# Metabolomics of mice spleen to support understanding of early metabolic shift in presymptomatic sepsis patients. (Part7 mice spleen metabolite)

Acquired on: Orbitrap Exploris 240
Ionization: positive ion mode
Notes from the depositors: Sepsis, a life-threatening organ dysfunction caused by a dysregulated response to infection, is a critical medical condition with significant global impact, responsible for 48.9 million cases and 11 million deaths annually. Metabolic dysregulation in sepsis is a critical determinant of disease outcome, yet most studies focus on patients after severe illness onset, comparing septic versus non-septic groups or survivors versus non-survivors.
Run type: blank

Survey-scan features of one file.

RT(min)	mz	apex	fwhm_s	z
0.17	149.985	3.5e4	15	-
0.17	129.139	3.3e4	23	-
0.17	394.831	3.1e4	15	-
0.17	127.087	2.5e4	78	-
0.17	111.982	2.5e4	12	-
0.17	158.974	2.4e4	17	-
0.17	146.165	2.3e4	24	-
0.17	81.053	2.3e4	23	-
0.17	151.969	2.2e4	16	-
0.17	86.953	2.1e4	15	-
0.19	104.963	3.4e5	18	-
0.19	191.972	3.3e5	58	-
0.19	264.873	2.8e5	52	-
0.19	81.954	2.1e5	31	-
0.19	97.966	9.2e4	40	-
0.19	278.889	8.1e4	8	-
0.19	159.982	8.0e4	10	-
0.19	308.936	5.9e4	17	-
0.19	148.973	5.2e4	12	-
0.19	149.972	5.0e4	13	-
0.19	122.974	4.7e4	20	-
0.19	205.988	4.7e4	18	-
0.19	464.722	4.7e4	51	-
0.19	144.983	4.5e4	15	-
0.19	133.959	4.1e4	14	-
0.19	177.993	3.8e4	10	-
0.19	296.899	3.3e4	12	-
0.19	378.813	2.9e4	11	-
0.19	146.974	2.6e4	15	-
0.19	103.075	2.2e4	29	-
0.19	163.964	2.2e4	45	-
0.20	246.862	5.9e4	53	-
0.20	192.972	3.8e4	49	-
0.20	180.102	3.5e4	62	-
0.20	127.956	2.9e4	13	-
0.20	663.330	2.7e4	21	2
0.20	485.830	2.3e4	50	-
0.20	386.822	2.0e4	9	-
0.20	323.916	2.0e4	46	-
0.21	98.980	1.0e5	31	-
